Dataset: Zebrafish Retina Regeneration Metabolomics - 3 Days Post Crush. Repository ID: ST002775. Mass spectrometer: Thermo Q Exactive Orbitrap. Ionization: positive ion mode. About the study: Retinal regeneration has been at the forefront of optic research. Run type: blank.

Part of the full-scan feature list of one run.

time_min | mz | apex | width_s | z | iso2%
3.59 | 148.060 | 1.1e5 | 120 | - | -
3.66 | 217.107 | 5.2e6 | 9 | - | -
3.67 | 184.144 | 8.6e4 | 39 | - | -
3.67 | 97.076 | 7.7e4 | 92 | - | -
3.73 | 114.092 | 7.3e6 | 8 | - | -
3.73 | 279.292 | 9.5e4 | 4 | - | -
3.73 | 129.102 | 6.7e4 | 67 | - | -
3.81 | 137.107 | 8.5e4 | 9 | - | -
3.87 | 170.129 | 7.8e4 | 51 | - | -
3.88 | 217.103 | 7.6e4 | 10 | - | -
3.92 | 137.107 | 9.3e4 | 22 | - | -
3.99 | 217.107 | 5.0e6 | 20 | - | -
3.99 | 135.102 | 3.2e6 | 15 | - | -
4.02 | 142.948 | 4.7e5 | 139 | - | -
4.04 | 162.907 | 1.2e5 | 98 | - | -
4.06 | 122.097 | 1.8e7 | 4 | - | -
4.06 | 156.113 | 1.6e5 | 49 | - | -
4.11 | 114.092 | 6.9e6 | 9 | - | -
4.11 | 163.123 | 4.3e5 | 28 | 1 | -
4.15 | 291.070 | 8.4e4 | 18 | - | -
4.18 | 122.097 | 1.7e7 | 9 | - | -
4.18 | 241.204 | 6.9e5 | 4 | - | -
4.20 | 152.057 | 3.8e5 | 12 | - | -
4.20 | 174.039 | 1.4e5 | 13 | - | -
4.22 | 130.098 | 3.1e5 | 19 | - | -
4.23 | 122.097 | 1.6e7 | 9 | - | -
4.23 | 158.922 | 9.3e4 | 37 | - | -
4.29 | 180.904 | 1.9e5 | 37 | - | -
4.29 | 206.055 | 1.8e5 | 117 | - | -
4.29 | 114.893 | 8.0e4 | 31 | - | -
4.30 | 142.098 | 1.4e5 | 37 | - | -
4.32 | 123.941 | 1.4e5 | 36 | - | -
4.34 | 122.097 | 1.3e7 | 4 | - | -
4.34 | 217.107 | 4.8e6 | 4 | - | -
4.39 | 122.097 | 1.2e7 | 5 | - | -
4.41 | 217.107 | 5.0e6 | 4 | - | -
4.42 | 122.099 | 7.5e4 | 7 | - | -
4.46 | 173.081 | 3.1e5 | 14 | - | -
4.48 | 104.107 | 6.4e5 | 51 | 1 | -
4.49 | 114.092 | 7.1e6 | 5 | - | -
4.49 | 135.102 | 3.1e6 | 18 | - | -
4.51 | 217.107 | 5.0e6 | 10 | - | -
4.51 | 96.922 | 2.5e5 | 37 | - | -
4.51 | 98.919 | 8.8e4 | 39 | - | -
4.51 | 126.066 | 7.9e4 | 14 | - | -
4.53 | 114.092 | 7.2e6 | 4 | - | -
4.53 | 112.896 | 2.2e5 | 30 | - | -
4.55 | 132.077 | 4.4e5 | 4 | - | -
4.56 | 150.112 | 7.2e5 | 7 | 1 | -
4.60 | 127.123 | 2.2e5 | 13 | - | -
4.60 | 158.104 | 1.1e5 | 6 | - | -
4.62 | 173.081 | 3.2e5 | 7 | - | -
4.62 | 288.192 | 9.2e4 | 4 | - | -
4.62 | 198.862 | 7.6e4 | 74 | - | -
4.62 | 256.821 | 6.4e4 | 30 | - | -
4.63 | 164.930 | 5.1e5 | 87 | - | -
4.63 | 168.074 | 1.5e5 | 8 | - | -
4.65 | 114.092 | 7.0e6 | 13 | - | -
4.65 | 222.889 | 1.2e5 | 68 | - | -
4.65 | 138.906 | 9.5e4 | 36 | - | -
4.65 | 196.865 | 7.8e4 | 66 | - | -
4.69 | 80.948 | 4.9e5 | 116 | - | -
4.69 | 82.946 | 1.8e5 | 103 | - | -
4.70 | 106.087 | 7.8e5 | 6 | 1 | -
4.72 | 146.165 | 7.3e5 | 9 | 1 | -
4.74 | 160.181 | 6.9e4 | 10 | - | -
4.76 | 114.092 | 6.4e6 | 5 | - | -
4.83 | 135.102 | 2.8e6 | 17 | - | -
4.84 | 173.081 | 3.2e5 | 48 | - | -
4.91 | 217.107 | 4.6e6 | 7 | - | -
4.97 | 143.154 | 1.9e5 | 94 | - | -
4.98 | 72.081 | 2.7e5 | 156 | - | -
4.98 | 234.170 | 1.1e5 | 136 | - | -
5.00 | 114.092 | 6.6e6 | 10 | - | -
5.02 | 135.102 | 2.8e6 | 15 | - | -
5.02 | 132.077 | 8.6e5 | 4 | - | -
5.02 | 89.108 | 2.1e5 | 143 | - | -
5.02 | 87.092 | 1.9e5 | 92 | - | -
5.02 | 198.087 | 1.6e5 | 4 | - | -
5.04 | 100.113 | 4.7e5 | 111 | - | -
5.05 | 114.092 | 6.6e6 | 28 | - | -
5.05 | 217.107 | 4.8e6 | 4 | - | -
5.05 | 145.170 | 3.7e5 | 60 | - | -
5.05 | 262.165 | 9.2e4 | 207 | - | -
5.11 | 142.918 | 6.5e4 | 47 | - | -
5.16 | 143.997 | 1.6e5 | 54 | - | -
5.16 | 110.072 | 9.6e4 | 50 | - | -
5.16 | 159.969 | 7.3e4 | 40 | - | -
5.16 | 222.994 | 6.7e4 | 25 | - | -
5.18 | 265.112 | 8.8e5 | 8 | 1 | 5
5.18 | 125.986 | 7.6e5 | 52 | - | -
5.18 | 122.071 | 2.9e5 | 9 | - | -
5.18 | 144.048 | 9.3e4 | 14 | - | -
5.19 | 84.960 | 1.8e5 | 53 | - | -
5.23 | 167.013 | 3.1e5 | 53 | - | -
5.24 | 217.107 | 4.6e6 | 7 | - | -
5.26 | 156.077 | 8.0e5 | 42 | - | -
5.30 | 181.139 | 3.4e5 | 44 | - | -
5.33 | 135.102 | 2.8e6 | 18 | - | -
5.35 | 178.059 | 8.3e4 | 46 | - | -
